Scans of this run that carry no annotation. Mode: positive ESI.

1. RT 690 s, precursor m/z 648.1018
Peak m/z|Relative
337.1037|3200
648.1048|9999

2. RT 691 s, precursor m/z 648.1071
Peak m/z|Relative
337.1038|2870
338.1133|767
496.3320|494
505.3383|605
632.7565|598
648.1019|9999

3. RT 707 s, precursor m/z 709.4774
Peak m/z|Relative
95.0872|872
121.1007|548
148.9969|6420
167.0072|681
261.2285|867
317.2475|527
335.2620|745
495.2676|1335
551.3272|1904
552.3274|601
561.4866|2250
562.4878|942
583.4716|3532
584.4720|984
585.4781|564
587.5052|9999
588.5092|1925
607.3883|2553
608.3896|612
663.4542|2335
664.4609|691
709.4779|4296

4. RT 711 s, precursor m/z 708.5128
Peak m/z|Relative
109.1023|412
148.9979|2627
261.2255|554
327.2897|922
439.2042|1329
495.2637|7778
496.2736|2326
551.2501|431
551.3289|9662
552.3325|3423
553.3389|637
561.4877|1136
562.4960|792
583.4689|1262
587.5034|4934
607.3904|9999
608.3943|4536
609.3936|1017
663.4523|8359
664.4587|4448
665.4543|744
708.5034|431

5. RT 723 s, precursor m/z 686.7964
Peak m/z|Relative
380.2496|1310
438.2816|970
475.2926|922
561.4892|1601
686.7994|9999

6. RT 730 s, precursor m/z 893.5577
Peak m/z|Relative
539.2424|9999
540.2446|3325
541.2525|513
583.2277|316
614.2511|340
615.2571|3095
616.2613|1120
893.5553|3542

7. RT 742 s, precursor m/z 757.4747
Peak m/z|Relative
148.9970|839
170.9780|527
315.2266|374
323.2005|363
335.1484|368
424.2250|231
457.2667|253
458.2769|177
465.2456|464
466.2329|213
479.2373|184
487.2225|821
574.4929|217
587.4991|715
588.5074|338
613.5212|753
614.5225|278
635.5002|592
636.5024|182
754.5289|224
755.4554|1691
757.4734|9999

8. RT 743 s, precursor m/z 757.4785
Peak m/z|Relative
148.9951|1288
170.9770|280
184.0748|226
315.2279|629
323.1998|490
324.1966|231
335.1468|266
457.2667|365
465.2355|1361
466.2467|384
479.2509|414
487.2191|1119
488.2245|243
573.4861|316
587.5059|678
588.5066|323
613.5137|765
635.5018|890
636.5020|450
754.5295|226
755.4573|1647
757.4741|9999

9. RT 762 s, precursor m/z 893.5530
Peak m/z|Relative
539.2418|9999
540.2432|4040
541.2475|805
583.2300|649
615.2573|6020
616.2605|2074
617.2562|409
893.5545|7646

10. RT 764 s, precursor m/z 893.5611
Peak m/z|Relative
539.2416|9999
540.2467|3701
541.2474|804
583.2325|577
615.2570|4814
616.2623|2196
617.2658|428
893.5562|7309

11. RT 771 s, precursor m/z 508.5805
Peak m/z|Relative
506.5685|1044
508.5817|9999

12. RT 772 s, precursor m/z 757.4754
Peak m/z|Relative
148.9965|1468
170.9778|352
315.2232|704
317.2328|313
323.1953|535
335.1469|468
457.2706|405
465.2355|796
487.2208|1063
587.4999|1056
588.5107|296
613.5200|482
635.5004|1306
636.4951|461
754.5323|313
755.4540|2571
757.4755|9999

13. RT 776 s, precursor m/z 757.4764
Peak m/z|Relative
148.9960|895
170.9811|332
279.0908|298
315.2233|417
323.1928|436
335.1522|380
373.2775|380
465.2366|951
479.2420|332
487.2176|645
488.2294|377
573.4918|399
587.5037|675
613.5249|1234
614.5181|417
635.4041|291
635.5035|831
636.5023|313
755.4549|3195
757.4744|9999

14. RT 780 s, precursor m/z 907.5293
Peak m/z|Relative
553.2213|9999
554.2225|3186
555.2292|695
597.2126|771
598.2106|337
628.2297|415
629.2385|5278
630.2379|2059
631.2433|496
907.5364|3518

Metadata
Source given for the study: food metagenome
Mass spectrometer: maXis
Method: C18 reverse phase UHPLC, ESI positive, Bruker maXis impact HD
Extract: ethanol-water (19:1)
Food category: food_source_plant
Setting: solid material, frozen
Title: GFOP - Food - Beverage - Data set 1
Keywords: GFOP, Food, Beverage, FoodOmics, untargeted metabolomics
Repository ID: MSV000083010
